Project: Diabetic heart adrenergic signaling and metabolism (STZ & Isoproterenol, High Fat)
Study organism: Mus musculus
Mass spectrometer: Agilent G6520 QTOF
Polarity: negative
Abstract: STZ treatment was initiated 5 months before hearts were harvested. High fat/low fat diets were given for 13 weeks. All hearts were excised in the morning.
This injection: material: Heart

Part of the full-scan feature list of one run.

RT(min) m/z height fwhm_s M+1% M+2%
4.16 257.927 1.1e3 20 - -
4.16 265.033 1.0e3 26 - -
4.18 286.101 8.0e2 17 - -
4.18 202.056 7.9e2 52 - -
4.21 288.909 7.1e2 16 - -
4.23 281.250 9.1e2 11 - -
4.23 265.147 8.0e2 25 - -
4.24 444.137 1.1e3 80 - -
4.24 430.975 7.7e2 8 - -
4.26 248.048 8.9e2 33 - -
4.29 465.140 1.2e3 20 - -
4.31 444.133 9.1e2 9 - -
4.32 637.214 1.0e3 12 - -
4.32 263.006 1.0e3 38 - -
4.32 351.224 7.3e2 5 - -
4.34 465.131 1.4e3 15 - -
4.39 212.082 8.2e2 61 - -
4.42 332.271 1.0e3 31 - -
4.42 316.882 8.5e2 15 - -
4.42 265.028 8.2e2 28 - -
4.42 314.906 7.3e2 20 - -
4.42 111.001 7.0e2 38 - -
4.44 519.109 7.4e2 6 - -
4.46 367.245 1.4e3 109 28 -
4.46 315.256 1.1e3 12 - -
4.46 407.157 7.9e2 27 - -
4.46 174.957 7.7e2 54 - -
4.47 174.057 7.1e2 8 - -
4.51 162.840 9.1e2 60 - -
4.52 193.057 1.4e3 16 - -
4.52 345.093 1.1e3 9 - -
4.54 263.014 7.8e2 8 - -
4.56 286.913 1.5e3 119 - -
4.56 173.960 8.8e2 23 - -
4.56 272.104 8.0e2 39 - -
4.56 199.806 7.6e2 38 - -
4.57 171.138 9.2e2 26 - -
4.59 294.139 9.5e2 15 - -
4.59 225.080 6.9e2 37 - -
4.61 406.163 1.4e3 12 - -
4.61 465.139 1.2e3 50 - -
4.61 230.917 7.1e2 34 - -
4.62 234.924 6.8e2 69 - -
4.66 132.869 1.2e3 42 - -
4.66 422.232 9.6e2 53 - -
4.69 210.932 1.4e3 159 - -
4.69 299.259 1.2e3 12 - -
4.69 195.907 1.2e3 74 - -
4.69 213.184 9.8e2 6 - -
4.69 233.927 7.5e2 13 - -
4.69 444.141 7.2e2 7 - -
4.71 233.925 9.5e2 56 - -
4.71 519.113 9.5e2 59 - -
4.71 327.032 9.4e2 55 - -
4.72 248.045 8.2e2 23 - -
4.72 153.023 6.8e2 9 - -
4.74 209.071 1.0e3 32 - -
4.76 600.234 7.1e2 25 - -
4.77 193.059 1.0e3 8 - -
4.77 288.914 8.9e2 16 - -
4.82 180.989 7.4e2 18 - -
4.84 233.045 1.4e3 86 - -
4.86 274.054 1.4e3 107 - -
4.86 259.924 7.1e2 14 - -
4.87 176.896 1.5e3 9 - -
4.87 157.123 9.2e2 26 - -
4.87 176.982 7.4e2 30 - -
4.87 162.839 7.3e2 15 - -
4.89 984.994 7.8e2 37 - -
4.92 599.236 1.2e3 56 - -
4.92 195.906 1.1e3 13 - -
4.92 196.903 8.0e2 12 - -
4.92 235.000 7.1e2 6 - -
4.94 336.899 1.2e3 161 - -
4.94 291.094 6.8e2 10 - -
4.97 288.910 9.4e2 23 - -
4.97 1122.020 9.0e2 123 - -
4.97 259.921 8.5e2 27 - -
4.97 330.975 7.7e2 23 - -
4.97 212.080 6.9e2 11 - -
5.00 265.149 9.2e2 44 - -
5.02 345.090 1.4e3 29 - -
5.04 245.044 8.1e2 25 - -
5.04 265.030 7.7e2 12 - -
5.05 234.922 7.1e2 18 - -
5.07 272.103 8.0e2 27 - -
5.09 185.155 7.6e2 19 - -
5.09 202.053 7.3e2 8 - -
5.09 380.976 7.1e2 108 - -
5.10 209.066 7.9e2 13 - -
5.10 162.840 7.4e2 22 - -
5.12 193.062 9.1e2 6 - -
5.14 327.031 1.2e3 30 - -
5.14 293.179 7.9e2 17 - -
5.14 135.895 7.7e2 16 - -
5.15 332.272 9.2e2 43 - -
5.15 235.003 7.0e2 10 - -
5.17 177.043 1.3e3 95 - -
5.17 367.241 9.0e2 10 - -
5.17 422.235 7.5e2 8 - -
5.20 311.297 1.2e3 25 - -
5.22 227.200 7.1e2 11 - -
5.24 176.898 1.4e3 88 - -
5.24 339.036 8.7e2 53 - -
5.29 234.925 8.9e2 12 - -
5.30 345.098 8.2e2 8 - -
5.30 130.993 7.5e2 15 - -
5.32 209.070 7.3e2 15 - -
5.32 256.237 7.1e2 31 - -
5.34 284.268 8.3e2 21 - -
5.37 316.883 8.2e2 43 - -
5.39 407.159 8.0e2 56 - -
5.40 265.029 7.8e2 24 - -
5.40 286.103 7.3e2 47 - -
5.42 291.093 8.8e2 5 - -
5.45 261.058 8.6e2 72 - -
5.47 111.002 7.2e2 54 - -
5.50 329.096 7.7e2 46 - -
5.54 192.069 7.5e2 9 - -
5.55 330.974 7.8e2 18 - -
5.55 259.920 7.2e2 5 - -
5.57 248.050 7.2e2 14 - -
5.59 422.231 9.9e2 41 - -
5.59 234.922 9.5e2 14 - -
5.59 174.957 8.1e2 71 - -
5.62 272.104 7.5e2 28 - -
5.63 193.057 1.2e3 11 - -
5.63 257.926 1.1e3 56 - -
5.63 465.144 1.1e3 12 - -
5.65 230.916 6.9e2 13 - -
5.67 444.130 7.1e2 8 - -
5.68 315.255 1.5e3 15 23 -
5.68 345.092 1.2e3 31 - -
5.68 327.028 9.7e2 27 - -
5.75 465.132 1.3e3 8 - -
5.75 332.270 1.0e3 29 - -
5.75 329.289 9.7e2 102 - -
5.75 263.005 8.4e2 9 - -
5.77 235.001 7.9e2 34 - -
5.78 959.974 1.5e3 854 - -
5.80 259.921 6.9e2 12 - -
5.82 330.917 1.1e3 10 - -
5.82 196.907 8.6e2 20 - -
5.83 199.805 8.6e2 34 - -
5.83 280.992 8.1e2 6 - -
5.85 174.959 7.1e2 15 - -
5.87 248.974 1.5e3 49 - -
5.88 233.044 1.5e3 33 - -
5.90 958.240 1.0e3 8 - -
5.90 171.138 8.7e2 13 - -
5.92 193.055 1.1e3 42 - -
5.93 289.123 8.5e2 10 - -
5.93 422.228 7.0e2 13 - -
5.95 195.812 1.2e3 106 - -
5.95 265.149 7.4e2 14 - -
5.98 196.905 9.6e2 49 - -
5.98 330.977 7.9e2 39 - -
5.98 327.035 7.8e2 8 - -
6.00 329.290 8.4e2 17 - -
6.02 332.918 7.1e2 9 - -
6.05 171.134 6.9e2 13 - -
6.10 159.846 1.4e3 114 - -
6.12 389.307 1.1e3 7 - -
6.12 160.844 8.3e2 10 - -
6.13 330.920 9.7e2 16 - -
6.13 176.984 8.9e2 10 - -
6.15 327.030 9.5e2 40 - -
6.15 289.119 6.8e2 9 - -
6.18 599.235 1.3e3 161 - -
6.18 345.092 1.1e3 23 - -
6.18 274.052 9.3e2 9 - -
6.20 249.041 1.5e3 26 - -
6.20 288.910 9.2e2 56 - -
6.22 198.955 1.0e3 165 - -
6.23 233.929 7.8e2 8 - -
6.23 314.907 7.5e2 46 - -
6.25 330.924 9.2e2 20 - -
6.26 637.209 1.2e3 175 - -
6.26 519.116 9.1e2 49 - -
6.28 193.058 9.6e2 10 - -
6.30 135.896 1.0e3 48 - -
6.30 265.029 8.0e2 61 - -
6.33 274.056 8.7e2 7 - -
6.35 407.158 7.6e2 26 - -
6.35 174.958 7.1e2 11 - -
6.36 195.907 1.3e3 82 - -
6.36 261.058 6.9e2 9 - -
6.41 469.366 1.3e3 16 34 -
6.43 233.045 1.4e3 26 - -
6.45 274.052 1.2e3 28 - -
6.45 248.974 1.2e3 26 - -
6.45 209.069 8.8e2 44 - -
6.45 162.840 8.4e2 63 - -
6.45 160.842 7.0e2 37 - -
6.48 288.909 1.0e3 18 - -
6.48 316.882 9.5e2 26 - -
6.51 329.289 1.0e3 94 - -
6.53 711.940 9.6e2 243 - -
6.53 248.046 7.0e2 27 - -
6.55 248.976 1.0e3 17 - -
6.55 367.246 1.0e3 22 - -
6.56 272.103 6.8e2 59 - -
6.60 256.237 9.2e2 10 - -
6.60 288.913 7.2e2 6 - -
6.65 329.093 8.0e2 25 - -
6.66 265.028 6.8e2 6 - -
6.70 330.920 1.1e3 51 - -
6.70 196.907 1.0e3 11 - -
6.71 257.926 1.0e3 120 - -
6.75 327.032 1.0e3 8 - -
6.75 600.237 7.7e2 30 - -
6.78 120.038 1.0e3 63 - -
6.78 1122.019 8.4e2 165 - -
6.78 291.103 8.1e2 12 - -
6.78 842.967 7.1e2 26 - -
6.80 465.137 1.4e3 18 - -
6.80 111.001 7.1e2 14 - -
6.81 235.003 8.0e2 13 - -
6.83 210.933 1.4e3 55 - -
6.83 367.245 1.3e3 53 - -
6.83 209.068 9.1e2 11 - -
6.83 1010.005 7.4e2 214 - -
6.85 345.091 1.2e3 46 - -
6.85 193.056 1.1e3 48 - -
6.85 261.056 9.2e2 10 - -
6.85 265.031 7.8e2 11 - -
6.86 196.905 9.8e2 26 - -
6.86 248.050 7.6e2 19 - -
6.86 234.924 7.6e2 13 - -
6.89 465.143 1.1e3 7 - -
6.89 288.916 8.5e2 10 - -
6.89 314.909 6.8e2 11 - -
6.91 275.107 1.1e3 16 - -
6.94 176.898 1.5e3 50 - -
6.94 336.900 1.1e3 48 - -
6.94 176.984 8.5e2 60 - -
6.94 329.098 7.2e2 18 - -
6.96 233.045 1.5e3 8 - -
6.96 173.959 1.1e3 20 - -
6.98 136.935 1.3e3 106 - -
6.99 274.052 1.1e3 10 - -
7.01 132.870 1.1e3 12 - -
7.01 261.056 8.1e2 19 - -
7.03 316.884 7.3e2 67 - -
7.04 265.149 9.4e2 32 - -
7.04 290.063 7.3e2 14 - -
7.06 263.007 8.6e2 23 - -
7.11 422.231 1.1e3 96 - -
7.13 259.923 7.4e2 69 - -
7.13 441.329 7.4e2 17 - -
7.14 332.272 9.7e2 118 - -
7.16 318.151 7.1e2 21 - -
7.18 265.029 8.3e2 26 - -
7.19 600.234 6.8e2 19 - -
7.21 444.136 8.3e2 16 - -
7.21 196.907 7.8e2 9 - -
7.21 291.099 7.1e2 15 - -
7.21 230.985 6.8e2 19 - -
7.23 235.002 7.2e2 12 - -
7.23 519.116 7.2e2 20 - -
7.24 233.043 1.3e3 14 - -
7.28 465.139 1.3e3 8 - -
7.28 234.922 7.1e2 11 - -
7.29 345.092 1.2e3 28 - -
7.29 330.922 9.0e2 38 - -
7.31 162.838 7.7e2 4 - -
7.34 288.911 1.2e3 25 - -
7.36 209.070 8.3e2 109 - -
7.38 249.039 1.5e3 42 - -
7.39 174.060 1.0e3 74 - -
7.39 329.096 8.5e2 22 - -
7.39 234.925 8.2e2 33 - -
7.39 225.109 7.2e2 6 - -
7.43 215.092 8.7e2 9 - -
7.43 261.056 7.7e2 16 - -
7.44 291.103 8.6e2 19 - -
7.44 173.959 7.4e2 27 - -
7.46 176.899 1.5e3 94 - -
7.46 161.843 1.2e3 266 - -
7.48 195.907 1.5e3 57 - -
7.48 174.958 7.2e2 10 - -
7.49 256.194 1.1e3 6 - -
7.51 193.055 1.2e3 75 - -
7.51 519.108 8.5e2 8 - -
7.53 263.009 9.6e2 15 - -
7.53 176.983 7.1e2 8 - -
7.54 270.173 1.0e3 10 - -
7.57 171.139 7.3e2 49 - -
7.61 210.932 1.3e3 36 - -
7.61 327.030 1.1e3 77 - -
7.62 195.906 1.0e3 7 - -
7.62 265.147 8.6e2 14 - -
7.64 248.974 1.3e3 24 - -
7.64 212.082 1.0e3 10 - -
7.66 316.881 8.4e2 42 - -
7.67 599.230 1.1e3 12 - -
7.67 828.988 7.0e2 22 - -
7.72 345.095 1.1e3 7 - -
7.72 938.993 8.9e2 245 - -
7.76 519.116 7.8e2 19 - -
7.77 162.840 9.0e2 23 - -
7.77 367.249 8.0e2 13 - -
7.79 422.232 8.0e2 54 - -
7.79 312.913 7.3e2 11 - -
7.81 345.092 1.2e3 7 - -
7.82 136.936 1.5e3 48 - -
7.82 227.205 7.2e2 19 - -
7.84 984.996 9.0e2 137 - -
7.84 111.001 8.1e2 49 - -
7.86 280.150 7.6e2 11 - -
7.87 225.151 1.1e3 12 - -
7.87 120.037 8.6e2 24 - -
7.87 171.138 7.4e2 18 - -
7.87 160.843 7.1e2 46 - -
7.91 264.158 1.5e3 11 - -
7.91 345.097 8.1e2 10 - -
7.92 235.000 1.0e3 44 - -
7.92 202.056 8.9e2 191 - -
7.92 174.955 7.2e2 5 - -
7.94 300.136 1.1e3 11 - -
7.94 212.083 7.3e2 52 - -
7.97 197.808 1.1e3 12 - -
7.99 157.120 8.5e2 21 - -
7.99 234.925 7.9e2 10 - -
8.02 174.061 1.0e3 24 - -
8.02 235.003 7.9e2 7 - -
8.02 174.957 7.9e2 9 - -
8.02 330.920 7.7e2 20 - -
8.04 599.235 1.0e3 99 - -
8.04 198.956 9.8e2 32 - -
8.04 263.005 9.7e2 5 - -
8.04 984.989 7.5e2 18 - -
8.06 465.125 1.1e3 7 - -
8.06 332.272 7.3e2 14 - -
8.07 176.901 1.3e3 12 - -
8.09 389.312 1.0e3 17 - -
8.09 367.245 9.9e2 30 - -
8.12 214.915 6.9e2 8 - -
8.12 173.961 6.8e2 15 - -
8.16 233.925 8.8e2 33 - -
8.16 329.098 7.5e2 10 - -
8.17 180.990 7.6e2 7 - -
8.20 290.060 6.9e2 8 - -
8.22 327.028 9.4e2 24 - -
8.24 196.905 9.5e2 25 - -
8.24 265.149 7.7e2 29 - -
8.25 347.088 7.7e2 25 - -
8.25 280.985 7.3e2 17 - -
8.27 162.841 7.6e2 30 - -
8.29 177.043 1.5e3 199 - -
8.30 288.910 9.2e2 79 - -
8.30 134.973 8.1e2 50 - -
8.32 276.053 7.1e2 29 - -
8.34 265.029 1.0e3 56 - -
8.34 235.000 9.7e2 44 - -
8.34 332.269 7.9e2 5 - -
8.35 210.932 1.3e3 14 - -
8.35 290.065 7.2e2 24 - -
8.37 174.955 8.3e2 20 - -
8.37 230.916 8.2e2 12 - -
8.42 136.934 8.3e2 6 - -
8.42 196.909 7.9e2 8 - -
8.42 198.892 7.3e2 11 - -
8.44 173.959 9.4e2 166 - -
8.44 515.154 7.0e2 6 - -
8.45 263.009 9.1e2 8 - -
8.45 198.956 8.3e2 16 - -
8.49 316.881 7.3e2 15 - -
8.50 176.984 1.1e3 40 - -
8.52 389.310 9.2e2 68 - -
8.52 938.004 8.0e2 191 - -
8.52 233.928 8.0e2 12 - -
8.52 152.940 6.8e2 50 - -
8.54 111.002 8.1e2 29 - -
8.54 230.919 7.3e2 21 - -
8.54 280.982 6.9e2 5 - -
8.55 136.936 1.3e3 45 - -
8.55 465.145 1.0e3 12 - -
8.55 347.091 9.0e2 16 - -
8.55 233.924 7.3e2 12 - -
8.55 256.156 7.2e2 15 - -
8.57 193.058 8.9e2 15 - -
8.57 276.050 8.0e2 18 - -
8.59 195.812 1.2e3 100 - -
8.59 272.882 9.2e2 19 - -
8.59 407.154 7.1e2 12 - -
8.62 329.096 9.3e2 27 - -
8.62 347.087 7.5e2 11 - -
8.64 120.039 8.8e2 28 - -
8.65 195.810 1.1e3 10 - -
8.70 180.929 1.0e3 24 - -
8.70 171.139 8.1e2 5 - -
8.70 248.048 7.5e2 30 - -
8.72 984.989 8.5e2 17 - -
8.74 261.059 7.8e2 29 - -
8.75 571.498 1.4e3 78 - -
8.75 465.144 9.1e2 11 - -
8.79 176.901 1.2e3 14 - -
8.79 265.027 9.8e2 21 - -
8.79 199.806 7.9e2 15 - -
